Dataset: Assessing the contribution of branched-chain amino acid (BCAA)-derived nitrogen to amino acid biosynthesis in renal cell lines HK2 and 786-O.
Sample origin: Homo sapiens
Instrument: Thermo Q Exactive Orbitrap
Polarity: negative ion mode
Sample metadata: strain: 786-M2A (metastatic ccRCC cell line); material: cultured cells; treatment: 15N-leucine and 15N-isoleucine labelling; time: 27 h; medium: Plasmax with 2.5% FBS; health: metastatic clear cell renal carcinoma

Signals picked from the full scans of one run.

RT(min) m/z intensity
3.20 116.035 3.5e5
3.20 95.980 3.1e5
3.20 162.960 3.0e5
3.20 205.832 2.3e5
3.20 213.185 7.0e4
3.20 222.914 5.5e4
3.22 116.928 5.1e5
3.22 80.917 1.5e5
3.22 78.919 1.4e5
3.22 89.021 1.2e5
3.22 268.924 8.2e4
3.22 89.032 6.9e4
3.22 89.021 6.8e4
3.22 89.015 6.2e4
3.24 90.027 7.0e5
3.24 232.924 6.4e5
3.24 103.999 5.0e5
3.24 228.931 4.5e5
3.24 107.934 3.2e5
3.24 76.970 2.1e5
3.24 181.050 1.7e5
3.24 254.881 1.4e5
3.24 252.884 1.3e5
3.24 89.033 8.7e4
3.24 234.921 8.4e4
3.24 332.859 6.1e4
3.28 144.975 3.1e5
3.28 85.029 2.8e5
3.28 294.903 2.2e5
3.28 160.849 6.2e4
3.28 115.021 5.5e4
3.30 90.971 2.6e5
3.30 270.975 5.7e4
3.32 138.019 5.1e5
3.32 186.045 4.1e5
3.32 288.985 9.1e4
3.32 192.998 7.7e4
3.32 133.087 6.6e4
3.35 107.934 2.7e5
3.35 202.072 7.5e4
3.35 244.905 6.0e4
3.37 121.029 6.7e5
3.37 129.092 6.3e5
3.37 116.035 3.7e5
3.37 102.064 1.8e5
3.37 89.021 1.7e5
3.39 89.033 9.9e4
3.39 174.962 5.9e4
3.41 156.963 3.6e5
3.41 107.934 2.6e5
3.41 89.027 1.6e5
3.41 221.012 1.5e5
3.43 105.936 6.4e5
3.52 105.936 5.6e5
3.52 101.981 8.5e4
3.52 208.118 7.9e4
3.54 235.953 5.2e5
3.54 85.029 3.2e5
3.54 313.930 3.1e5
3.54 115.040 2.0e5
3.56 129.032 1.2e5
3.60 135.066 6.0e5
3.60 140.010 1.2e5
3.60 129.019 9.5e4
3.60 235.072 6.3e4
3.60 314.930 5.8e4
3.62 249.049 4.8e5
3.62 95.980 3.1e5
3.62 85.029 2.9e5
3.62 115.040 1.8e5
3.62 201.012 1.2e5
3.62 481.964 6.2e4
3.64 248.053 1.3e5
3.64 376.000 9.3e4
3.64 310.028 7.1e4
3.64 276.039 6.7e4
3.64 219.142 5.5e4
3.66 105.936 6.4e5
3.66 84.009 3.6e5
3.66 351.132 2.5e5
3.66 306.057 1.9e5
3.66 239.039 1.1e5
3.66 243.062 7.5e4
3.66 415.992 7.5e4
3.66 94.993 6.0e4
3.69 135.066 8.2e5
3.69 338.036 2.8e5
3.69 76.970 2.1e5
3.69 204.064 1.8e5
3.69 303.096 6.8e4
3.71 107.934 2.9e5
3.73 129.038 4.5e5
3.73 91.040 1.6e5
3.73 116.959 5.9e4
3.75 129.032 6.6e5
3.75 126.905 1.2e5
3.75 315.096 1.2e5
3.75 166.957 1.1e5
3.75 215.837 7.0e4
3.80 115.003 2.3e5
3.80 128.030 8.1e4
3.80 290.000 7.4e4
3.82 116.928 4.5e5
3.82 130.039 7.4e4
3.84 255.981 9.6e4
3.86 121.029 6.9e5
3.86 135.066 2.7e5
3.86 156.007 1.8e5
3.86 279.059 1.1e5
3.86 190.009 9.8e4
3.88 155.009 6.9e5
3.88 138.019 5.3e5
3.88 213.012 3.2e5
3.88 140.986 8.3e4
3.88 379.977 8.1e4
3.88 212.017 6.6e4
3.91 105.936 5.9e5
3.91 302.000 4.0e5
3.91 150.017 3.1e5
3.91 177.033 8.8e4
3.91 217.082 7.8e4
3.91 295.973 6.9e4
3.93 178.815 3.2e5
3.93 222.764 2.3e5
3.93 176.817 1.8e5
3.93 112.017 1.3e5
3.93 78.919 1.2e5
3.93 220.766 1.2e5
3.95 111.020 6.5e5
3.95 129.038 5.9e5
3.95 116.928 4.7e5
3.95 95.980 3.4e5
3.95 224.762 1.7e5
3.97 94.993 6.2e4
3.99 90.971 2.3e5
3.99 235.082 1.2e5
4.03 146.966 5.3e5
4.03 76.970 2.2e5
4.05 116.928 4.9e5
4.05 103.999 3.5e5
4.05 208.028 1.7e5
4.05 180.812 1.4e5
4.05 103.015 1.2e5
4.05 221.800 5.6e4
4.07 144.030 1.0e5
4.10 223.798 6.8e4
4.12 95.980 3.0e5
4.12 131.090 1.8e5
4.12 282.108 5.7e4
4.14 89.024 6.0e5
4.14 116.035 3.7e5
4.14 264.160 5.5e4
4.16 116.928 4.9e5
4.16 265.147 2.7e5
4.16 132.867 1.7e5
4.16 218.103 1.7e5
4.16 311.168 1.3e5
4.16 325.184 1.2e5
4.16 277.144 1.1e5
4.16 134.865 9.7e4
4.16 305.175 8.7e4
4.16 421.226 7.9e4
4.16 282.251 6.4e4
4.16 339.199 6.3e4
4.16 330.170 5.5e4
4.18 285.157 2.2e5
4.20 305.049 4.0e5
4.20 98.025 3.2e5
4.20 85.029 3.1e5
4.20 320.010 2.0e5
4.20 284.160 1.8e5
4.22 104.035 8.5e4
4.24 146.966 6.0e5
4.24 231.023 2.9e5
4.24 90.971 2.5e5
4.27 96.009 1.9e5
4.27 189.040 1.6e5
4.27 168.027 9.2e4
4.27 160.097 5.5e4
4.29 123.902 7.6e5
4.29 96.977 2.5e5
4.29 187.072 7.5e4
4.29 334.026 7.0e4
4.29 96.985 6.9e4
4.29 119.035 6.6e4
4.29 161.009 5.9e4
4.29 165.077 5.9e4
4.31 121.029 6.5e5
4.31 105.936 6.1e5
4.31 84.009 3.5e5
4.31 125.900 3.0e5
4.31 107.934 2.9e5
4.31 124.991 2.3e5
4.31 195.905 1.4e5
4.31 202.108 6.1e4
4.33 160.061 1.5e5
4.35 262.144 8.7e4
4.37 155.947 8.5e4
4.41 103.999 4.0e5
4.41 78.919 1.4e5
